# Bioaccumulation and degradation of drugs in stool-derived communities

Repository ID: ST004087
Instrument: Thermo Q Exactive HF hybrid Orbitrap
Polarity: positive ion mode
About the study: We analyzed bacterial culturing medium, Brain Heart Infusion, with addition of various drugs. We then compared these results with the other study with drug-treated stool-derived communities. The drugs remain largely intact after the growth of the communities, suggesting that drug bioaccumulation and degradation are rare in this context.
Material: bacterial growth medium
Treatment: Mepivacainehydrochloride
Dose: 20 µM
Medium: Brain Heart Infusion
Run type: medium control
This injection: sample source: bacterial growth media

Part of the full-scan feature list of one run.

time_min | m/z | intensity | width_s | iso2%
0.53 | 212.0918 | 1.4e6 | 6 | -
0.53 | 275.1390 | 1.3e6 | 4 | -
0.53 | 98.0604 | 1.1e6 | 6 | -
0.53 | 89.5072 | 1.0e6 | 6 | -
0.53 | 310.0486 | 1.0e6 | 2 | -
0.53 | 312.0641 | 9.2e5 | 2 | -
0.53 | 299.1602 | 8.0e5 | 3 | -
0.53 | 225.1235 | 7.9e5 | 5 | -
0.53 | 291.1704 | 7.9e5 | 3 | -
0.53 | 343.2231 | 7.4e5 | 2 | -
0.53 | 300.1344 | 7.3e5 | 3 | -
0.53 | 273.1446 | 6.8e5 | 4 | -
0.53 | 267.1341 | 6.4e5 | 3 | -
0.53 | 211.1080 | 6.4e5 | 4 | -
0.53 | 279.1704 | 6.2e5 | 3 | -
0.53 | 99.0141 | 5.2e5 | 2 | -
0.53 | 237.1235 | 5.2e5 | 6 | -
0.53 | 200.0918 | 5.0e5 | 4 | -
0.53 | 303.0098 | 4.6e5 | 2 | -
0.53 | 410.2288 | 4.6e5 | 2 | -
0.53 | 70.0657 | 4.2e5 | 7 | -
0.53 | 305.1862 | 4.0e5 | 4 | -
0.53 | 321.1809 | 4.0e5 | 4 | -
0.54 | 169.0972 | 3.6e6 | 2 | -
0.54 | 169.0608 | 2.1e6 | 2 | -
0.54 | 152.0343 | 2.1e6 | 2 | -
0.54 | 230.1389 | 1.6e6 | 3 | -
0.54 | 227.0114 | 1.5e6 | 2 | -
0.54 | 452.1830 | 1.4e6 | 2 | -
0.54 | 243.1704 | 1.0e6 | 3 | -
0.54 | 171.1129 | 1.0e6 | 2 | -
0.54 | 342.2389 | 9.9e5 | 3 | -
0.54 | 126.0915 | 7.3e5 | 6 | -
0.54 | 324.1916 | 5.7e5 | 3 | -
0.54 | 116.0821 | 5.5e5 | 3 | -
0.54 | 475.2590 | 5.0e5 | 2 | -
0.54 | 222.1126 | 4.4e5 | 3 | -
0.54 | 335.1967 | 3.7e5 | 5 | -
0.55 | 167.0816 | 2.1e6 | 2 | -
0.55 | 301.2123 | 1.7e6 | 2 | -
0.55 | 406.1953 | 7.8e5 | 3 | -
0.55 | 398.2652 | 7.8e5 | 3 | -
0.55 | 152.1071 | 6.5e5 | 3 | -
0.55 | 185.0744 | 6.4e5 | 3 | -
0.55 | 379.1863 | 5.9e5 | 2 | -
0.55 | 223.1078 | 5.7e5 | 3 | -
0.55 | 101.0730 | 5.4e5 | 2 | -
0.55 | 429.2709 | 4.8e5 | 2 | -
0.55 | 264.1231 | 4.4e5 | 2 | -
0.55 | 224.0918 | 4.3e5 | 3 | -
0.55 | 255.1704 | 3.9e5 | 2 | -
0.55 | 344.2277 | 3.6e5 | 2 | -
0.55 | 257.1432 | 4.4e6 | 9 | -
0.55 | 128.5139 | 3.8e6 | 2 | -
0.55 | 217.9773 | 2.8e6 | 3 | -
0.55 | 319.1865 | 2.4e6 | 5 | -
0.55 | 199.1443 | 1.4e6 | 2 | -
0.55 | 194.1289 | 1.3e6 | 7 | -
0.55 | 241.0271 | 1.3e6 | 2 | -
0.55 | 172.0969 | 1.2e6 | 5 | -
0.55 | 402.0752 | 8.6e5 | 2 | -
0.55 | 108.0008 | 8.4e5 | 1 | -
0.55 | 487.2916 | 5.8e5 | 2 | -
0.55 | 312.1917 | 4.2e5 | 2 | -
0.55 | 194.0813 | 4.0e5 | 4 | -
0.55 | 141.1023 | 3.6e5 | 3 | -
0.56 | 287.1966 | 4.8e6 | 3 | -
0.56 | 117.0060 | 4.1e6 | 2 | -
0.56 | 196.9567 | 3.2e6 | 4 | -
0.56 | 176.9508 | 1.4e6 | 2 | -
0.56 | 232.0640 | 1.1e6 | 3 | -
0.56 | 198.1126 | 8.8e5 | 3 | -
0.56 | 224.1395 | 5.5e5 | 2 | -
0.56 | 175.9828 | 2.6e6 | 4 | -
0.56 | 158.0635 | 2.1e6 | 3 | -
0.56 | 134.9564 | 1.6e6 | 3 | -
0.57 | 147.0075 | 4.4e6 | 2 | -
0.57 | 365.9032 | 3.5e6 | 3 | -
0.57 | 324.8764 | 1.7e6 | 3 | -
0.57 | 223.9685 | 1.6e6 | 8 | -
0.57 | 439.0622 | 1.6e6 | 2 | -
0.57 | 184.0967 | 9.7e5 | 2 | -
0.58 | 62.0190 | 4.6e6 | 6 | -
0.58 | 254.9647 | 3.9e6 | 5 | -
0.58 | 255.9631 | 2.4e6 | 8 | -
0.58 | 135.0554 | 1.1e6 | 3 | -
0.58 | 308.1339 | 1.1e6 | 3 | -
0.58 | 402.8906 | 2.8e6 | 3 | -
0.59 | 165.5012 | 1.9e6 | 3 | -
0.59 | 101.0034 | 4.0e6 | 3 | -
0.60 | 145.9858 | 3.2e6 | 3 | -
0.60 | 246.9313 | 2.1e6 | 4 | -
0.61 | 83.0167 | 2.3e6 | 5 | -
0.61 | 297.9633 | 1.6e6 | 3 | -
0.61 | 283.1056 | 1.4e6 | 4 | -
0.61 | 274.1840 | 1.1e6 | 8 | -
0.61 | 63.0070 | 2.5e6 | 6 | -
0.61 | 157.5881 | 1.1e6 | 4 | -
0.62 | 101.0035 | 4.1e6 | 2 | -
0.62 | 62.9905 | 3.1e6 | 7 | -
0.62 | 81.0039 | 1.8e6 | 6 | -
0.63 | 162.0775 | 2.9e6 | 5 | -
0.63 | 65.9941 | 2.2e6 | 6 | -
0.63 | 96.0481 | 1.2e6 | 7 | -
0.63 | 176.9508 | 9.2e5 | 8 | -
0.63 | 157.0423 | 4.5e6 | 5 | -
0.63 | 221.9732 | 2.9e6 | 8 | -
0.63 | 115.0505 | 2.3e6 | 5 | -
0.63 | 273.1809 | 2.1e6 | 10 | -
0.64 | 273.9501 | 4.3e6 | 4 | -
0.64 | 146.0601 | 3.3e6 | 5 | -
0.64 | 168.1020 | 1.9e6 | 3 | -
0.65 | 124.0759 | 4.0e6 | 10 | -
0.65 | 453.3073 | 2.3e6 | 8 | -
0.65 | 186.1126 | 9.3e5 | 3 | -
0.65 | 154.0864 | 4.1e6 | 8 | -
0.65 | 160.0969 | 2.9e6 | 2 | -
0.65 | 259.1653 | 1.6e6 | 4 | -
0.66 | 305.1708 | 3.9e6 | 8 | -
0.66 | 204.1231 | 2.7e6 | 4 | -
0.66 | 186.0762 | 2.6e6 | 2 | -
0.66 | 139.1231 | 9.0e5 | 4 | -
0.66 | 150.0584 | 7.9e5 | 3 | -
0.66 | 170.0812 | 8.5e5 | 4 | -
0.66 | 439.0623 | 7.8e5 | 2 | -
0.67 | 339.1374 | 2.4e6 | 5 | -
0.68 | 236.9628 | 4.5e6 | 5 | -
0.68 | 217.9773 | 2.3e6 | 7 | -
0.68 | 221.9679 | 1.9e6 | 4 | -
0.68 | 188.0918 | 1.4e6 | 5 | -
0.68 | 164.0933 | 8.6e5 | 2 | -
0.68 | 117.0060 | 2.5e6 | 5 | -
0.68 | 108.0447 | 1.5e6 | 5 | -
0.68 | 421.2448 | 1.4e6 | 4 | -
0.68 | 104.0709 | 1.3e6 | 7 | -
0.68 | 301.1184 | 1.1e6 | 4 | -
0.68 | 361.0484 | 9.7e5 | 2 | -
0.68 | 275.1602 | 7.7e5 | 5 | -
0.68 | 384.3476 | 5.6e5 | 9 | -
0.69 | 138.0914 | 3.5e6 | 8 | -
0.69 | 149.0711 | 3.3e6 | 5 | -
0.69 | 204.0868 | 9.6e5 | 3 | -
0.69 | 135.0554 | 8.7e5 | 2 | -
0.69 | 378.0384 | 7.9e5 | 2 | -
0.69 | 108.0008 | 6.4e5 | 3 | -
0.70 | 299.0327 | 6.3e5 | 3 | -
0.70 | 547.2796 | 5.5e5 | 4 | -
0.70 | 218.9757 | 4.7e5 | 6 | -
0.70 | 207.1857 | 2.2e6 | 5 | -
0.70 | 229.1548 | 2.0e6 | 6 | -
0.70 | 220.9763 | 1.7e6 | 6 | -
0.70 | 292.0301 | 4.6e5 | 2 | -
0.70 | 224.1394 | 4.5e5 | 6 | -
0.70 | 151.0867 | 4.3e5 | 2 | -
0.71 | 227.1391 | 4.3e6 | 7 | -
0.71 | 128.5139 | 2.1e6 | 5 | -
0.71 | 198.1126 | 9.5e5 | 9 | -
0.71 | 296.0330 | 8.1e5 | 3 | -
0.71 | 233.0956 | 6.2e5 | 6 | -
0.71 | 201.9758 | 6.0e5 | 3 | -
0.71 | 171.9930 | 3.8e5 | 2 | -
0.72 | 199.9754 | 1.6e6 | 4 | -
0.72 | 208.0970 | 1.1e6 | 6 | -
0.72 | 511.2556 | 9.3e5 | 6 | -
0.72 | 143.0816 | 7.1e5 | 4 | -
0.72 | 278.0146 | 3.9e5 | 2 | -
0.72 | 168.0631 | 2.9e6 | 2 | -
0.72 | 128.0708 | 2.2e6 | 6 | -
0.72 | 201.1235 | 1.6e6 | 5 | -
0.72 | 370.2338 | 1.2e6 | 8 | -
0.72 | 309.1558 | 1.1e6 | 4 | -
0.72 | 213.1024 | 1.1e6 | 5 | -
0.72 | 236.0953 | 1.1e6 | 5 | -
0.72 | 263.9989 | 1.0e6 | 2 | -
0.72 | 89.5072 | 7.3e5 | 10 | -
0.72 | 239.1391 | 7.1e5 | 9 | -
0.72 | 237.1235 | 7.0e5 | 6 | -
0.72 | 301.1760 | 6.0e5 | 4 | -
0.72 | 241.0271 | 4.7e5 | 2 | -
0.72 | 154.0475 | 4.6e5 | 2 | -
0.72 | 340.2234 | 4.1e5 | 6 | -
0.72 | 222.9720 | 3.8e5 | 2 | -
0.73 | 173.1286 | 4.5e6 | 7 | -
0.73 | 122.0967 | 3.7e6 | 4 | -
0.73 | 146.9804 | 3.5e6 | 30 | -
0.73 | 186.9810 | 1.8e6 | 19 | -
0.73 | 241.1700 | 1.5e6 | 5 | -
0.73 | 159.1129 | 1.4e6 | 7 | -
0.73 | 342.0749 | 1.1e6 | 4 | -
0.73 | 301.0483 | 1.0e6 | 4 | -
0.73 | 331.9154 | 1.0e6 | 3 | -
0.73 | 163.0867 | 7.4e5 | 5 | -
0.73 | 227.0115 | 7.4e5 | 3 | -
0.73 | 296.0694 | 6.6e5 | 4 | -
0.73 | 191.1391 | 6.1e5 | 2 | -
0.73 | 139.0949 | 4.7e5 | 3 | -
0.73 | 287.1602 | 3.9e5 | 9 | -
0.74 | 512.2582 | 3.5e5 | 4 | -
0.74 | 176.1184 | 3.5e5 | 3 | -
0.74 | 156.0656 | 4.1e6 | 3 | -
0.74 | 174.0762 | 2.3e6 | 2 | -
0.74 | 114.0552 | 2.2e6 | 4 | -
0.74 | 212.0918 | 6.9e5 | 10 | -
0.74 | 196.0581 | 6.8e5 | 2 | -
0.74 | 266.1500 | 3.9e5 | 6 | -
0.74 | 112.0760 | 3.6e5 | 7 | -
0.75 | 113.9639 | 1.8e6 | 24 | -
0.75 | 139.9880 | 1.3e6 | 19 | -
0.75 | 296.1354 | 9.6e5 | 6 | -
0.75 | 291.1344 | 6.8e5 | 8 | -
0.75 | 141.9834 | 6.6e5 | 18 | -
0.75 | 140.9959 | 6.0e5 | 13 | -
0.75 | 288.1344 | 5.5e5 | 6 | -
0.75 | 387.2030 | 4.2e5 | 4 | -
0.75 | 480.1588 | 3.4e5 | 2 | -
0.75 | 529.2653 | 3.4e5 | 4 | -
0.76 | 111.0205 | 1.0e6 | 11 | -
0.76 | 439.1327 | 5.5e5 | 3 | -
0.76 | 143.9592 | 4.4e5 | 10 | -
0.76 | 223.9885 | 8.1e5 | 11 | -
0.76 | 88.0761 | 4.8e5 | 9 | -
0.77 | 205.1701 | 4.7e6 | 5 | -
0.77 | 227.1543 | 4.3e6 | 6 | -
0.77 | 184.9856 | 3.9e6 | 19 | -
0.77 | 88.1125 | 3.7e6 | 2 | -
0.77 | 138.9954 | 3.6e6 | 16 | -
0.77 | 158.0813 | 2.4e6 | 5 | -
0.77 | 180.9899 | 1.8e6 | 15 | -
0.77 | 328.9155 | 1.5e6 | 14 | -
0.77 | 291.1551 | 1.5e6 | 6 | -
0.77 | 180.1019 | 1.4e6 | 3 | -
0.77 | 266.1653 | 1.3e6 | 7 | -
0.77 | 97.9691 | 1.2e6 | 15 | -
0.77 | 200.9958 | 1.2e6 | 13 | -
0.77 | 255.1340 | 1.0e6 | 7 | -
0.77 | 261.1446 | 9.8e5 | 7 | -
0.77 | 359.2655 | 9.5e5 | 3 | -
0.77 | 287.8888 | 7.9e5 | 9 | -
0.77 | 252.1232 | 7.3e5 | 5 | -
0.77 | 247.1076 | 7.0e5 | 5 | -
0.77 | 235.1079 | 6.9e5 | 6 | -
0.77 | 335.0326 | 6.0e5 | 7 | -
0.77 | 358.0569 | 5.9e5 | 5 | -
0.77 | 280.1811 | 5.7e5 | 5 | -
0.77 | 376.0592 | 5.2e5 | 4 | -
0.77 | 284.1969 | 5.1e5 | 8 | -
0.77 | 246.1336 | 4.7e5 | 7 | -
0.77 | 345.0793 | 4.2e5 | 3 | -
0.77 | 283.1653 | 4.1e5 | 5 | -
0.77 | 252.1344 | 3.9e5 | 7 | -
0.78 | 176.0918 | 2.6e6 | 2 | -
0.78 | 159.9692 | 2.0e6 | 16 | -
0.78 | 224.0117 | 8.7e5 | 16 | -
0.78 | 130.1592 | 7.7e5 | 8 | -
0.78 | 184.0969 | 6.4e5 | 7 | -
0.78 | 95.0608 | 5.6e5 | 9 | -
0.78 | 269.1133 | 5.6e5 | 3 | -
0.78 | 211.1443 | 5.3e5 | 10 | -
0.78 | 109.0227 | 4.4e5 | 12 | -
0.78 | 305.8995 | 4.2e5 | 8 | -
0.78 | 227.9953 | 4.2e5 | 2 | -
0.78 | 112.0182 | 4.1e5 | 11 | -
0.78 | 171.1129 | 3.6e5 | 9 | -
0.79 | 110.0203 | 4.9e6 | 20 | -
0.79 | 111.0556 | 4.0e5 | 6 | -
0.79 | 198.0741 | 3.8e5 | 4 | -
0.79 | 339.1553 | 3.4e5 | 5 | -
0.79 | 197.0922 | 1.6e6 | 3 | -
0.79 | 321.0695 | 1.1e6 | 5 | -
0.79 | 238.1075 | 8.4e5 | 6 | -
0.79 | 263.1756 | 8.4e5 | 7 | -
0.79 | 317.0304 | 7.8e5 | 5 | -
0.79 | 327.1554 | 6.0e5 | 7 | -
0.79 | 425.9718 | 5.5e5 | 7 | -
0.79 | 319.1401 | 3.6e5 | 5 | -
0.80 | 98.5124 | 3.2e6 | 22 | -
0.80 | 130.0864 | 2.0e6 | 6 | -
0.80 | 257.1497 | 1.9e6 | 5 | -
0.80 | 441.2709 | 1.2e6 | 5 | -
0.80 | 336.1896 | 1.1e6 | 4 | -
0.80 | 280.0434 | 1.1e6 | 3 | -
0.80 | 234.1337 | 7.6e5 | 3 | -
0.80 | 210.1126 | 7.4e5 | 6 | -
0.80 | 236.0529 | 4.5e5 | 5 | -
0.81 | 110.0652 | 2.6e6 | 3 | -
0.81 | 168.1132 | 1.4e6 | 7 | -
0.81 | 183.9891 | 1.4e6 | 16 | -
0.81 | 437.1167 | 1.3e6 | 4 | -
0.81 | 493.2660 | 1.0e6 | 5 | -
0.81 | 129.0660 | 8.5e5 | 4 | -
0.81 | 211.1265 | 8.5e5 | 6 | -
0.81 | 194.1037 | 7.4e5 | 5 | -
0.81 | 396.2130 | 6.4e5 | 5 | -
0.81 | 139.9634 | 5.2e5 | 15 | -
0.81 | 345.2217 | 4.8e5 | 10 | -
0.81 | 455.2864 | 4.4e5 | 7 | -
0.81 | 268.1292 | 3.7e5 | 4 | -
0.81 | 178.0863 | 3.6e5 | 7 | -
0.81 | 298.0540 | 3.6e5 | 4 | -
0.81 | 478.1435 | 3.5e5 | 3 | -
0.81 | 123.0476 | 3.4e5 | 4 | -
0.81 | 185.0970 | 4.8e6 | 4 | -
0.81 | 279.1334 | 6.6e5 | 10 | -
0.81 | 536.1059 | 3.6e5 | 2 | -
0.81 | 123.0967 | 3.5e5 | 5 | -
0.82 | 60.0450 | 3.0e6 | 34 | -
0.82 | 245.1498 | 1.5e6 | 7 | -
0.82 | 271.1654 | 1.4e6 | 8 | -
0.82 | 423.1028 | 9.8e5 | 4 | -
0.82 | 113.0348 | 9.7e5 | 4 | -
0.82 | 464.1279 | 4.2e5 | 3 | -
0.82 | 275.2120 | 4.1e5 | 4 | -
0.82 | 303.1552 | 3.8e5 | 8 | -
0.82 | 387.0884 | 3.6e5 | 4 | -
0.82 | 327.1341 | 3.5e5 | 11 | -
0.83 | 70.0656 | 8.4e5 | 13 | -
0.83 | 340.0592 | 8.3e5 | 6 | -
0.83 | 187.1078 | 7.4e5 | 5 | -
0.83 | 267.1324 | 5.2e5 | 5 | -
0.83 | 294.0537 | 5.1e5 | 6 | -
0.83 | 153.1023 | 4.9e5 | 9 | -
0.83 | 249.0058 | 3.8e5 | 3 | -
0.83 | 307.9787 | 3.7e5 | 7 | -
0.83 | 344.2182 | 2.4e6 | 10 | -
0.83 | 299.0326 | 1.6e6 | 6 | -
0.83 | 480.1549 | 8.6e5 | 3 | -
0.83 | 214.1070 | 4.0e5 | 12 | -
0.83 | 241.1184 | 4.0e5 | 12 | -
0.84 | 192.0690 | 1.2e6 | 6 | -
0.84 | 192.0767 | 5.3e5 | 5 | -
0.84 | 366.2004 | 4.4e5 | 8 | -
0.84 | 89.0601 | 4.3e5 | 17 | -
0.84 | 275.1602 | 3.6e5 | 8 | -
0.85 | 197.1109 | 2.2e6 | 6 | -
0.85 | 172.0969 | 1.3e6 | 9 | -
0.85 | 326.0433 | 1.1e6 | 5 | -
0.85 | 79.0087 | 8.1e5 | 8 | -
0.85 | 280.0373 | 6.4e5 | 4 | -
0.85 | 255.1705 | 6.2e5 | 5 | -
0.85 | 285.1446 | 4.2e5 | 10 | -
0.85 | 179.0792 | 3.9e5 | 3 | -
0.85 | 252.0843 | 3.7e5 | 5 | -
0.85 | 115.0868 | 1.8e6 | 5 | -
0.85 | 285.0168 | 1.4e6 | 5 | -
0.85 | 268.1657 | 1.3e6 | 8 | -
0.85 | 328.0591 | 1.2e6 | 7 | -
0.85 | 398.0219 | 1.1e6 | 6 | -
0.85 | 477.2437 | 1.0e6 | 4 | -
0.85 | 266.0903 | 1.0e6 | 4 | -
0.85 | 305.1133 | 4.8e5 | 8 | -
0.85 | 579.1429 | 3.4e5 | 4 | -
0.86 | 466.1408 | 8.8e5 | 5 | -
0.87 | 136.0619 | 4.6e6 | 7 | -
0.87 | 99.0556 | 3.2e6 | 5 | -
0.87 | 116.1436 | 1.5e6 | 16 | -
0.87 | 252.1496 | 1.4e6 | 7 | 53
0.87 | 245.0959 | 1.2e6 | 3 | -
0.87 | 74.5233 | 9.2e5 | 7 | -
0.87 | 284.1006 | 6.2e5 | 7 | -
0.87 | 481.1384 | 5.7e5 | 4 | -
0.87 | 337.1396 | 5.4e5 | 4 | -
0.87 | 288.1918 | 3.7e5 | 5 | -
0.87 | 509.1811 | 9.7e5 | 4 | -
0.87 | 141.1023 | 8.9e5 | 7 | -
0.87 | 209.1286 | 7.6e5 | 6 | -
0.87 | 324.0935 | 3.5e5 | 2 | -
0.87 | 270.1814 | 3.5e5 | 12 | -
0.87 | 239.1027 | 3.4e5 | 7 | -
0.88 | 323.0801 | 1.9e6 | 6 | -
0.88 | 524.1805 | 1.0e6 | 5 | -
0.88 | 152.0707 | 9.6e5 | 13 | -
0.88 | 113.1076 | 7.0e5 | 8 | -
0.88 | 74.5247 | 6.3e5 | 7 | -
0.88 | 369.0857 | 5.0e5 | 7 | -
0.88 | 171.0765 | 3.5e5 | 6 | -
0.89 | 170.0813 | 2.0e6 | 7 | -
0.89 | 470.2614 | 2.0e6 | 4 | -
0.89 | 257.1650 | 1.6e6 | 7 | -
0.89 | 177.1387 | 1.1e6 | 9 | -
0.89 | 455.2616 | 9.3e5 | 4 | -
0.89 | 233.1033 | 8.2e5 | 5 | -
0.89 | 127.0503 | 6.5e5 | 5 | -
0.89 | 74.0969 | 4.2e6 | 3 | -
0.89 | 183.0952 | 3.3e6 | 6 | -
0.89 | 61.0402 | 3.2e6 | 3 | -
0.89 | 158.1177 | 1.1e6 | 25 | -
0.89 | 491.2590 | 7.0e5 | 2 | -
0.89 | 539.2393 | 6.6e5 | 3 | -
0.89 | 110.5220 | 5.1e5 | 12 | -
0.89 | 467.2865 | 4.5e5 | 4 | -
0.89 | 179.0452 | 3.8e5 | 5 | -
0.89 | 375.0672 | 3.4e5 | 3 | -
0.90 | 243.1486 | 4.4e6 | 8 | -
0.90 | 261.1270 | 4.0e6 | 9 | -
0.90 | 131.0816 | 1.9e6 | 6 | -
0.90 | 186.1106 | 1.3e6 | 6 | -
0.90 | 469.2777 | 7.0e5 | 4 | -
0.90 | 125.1075 | 5.5e5 | 9 | -
0.90 | 154.1590 | 5.4e5 | 8 | -
0.90 | 216.0769 | 4.1e5 | 7 | -
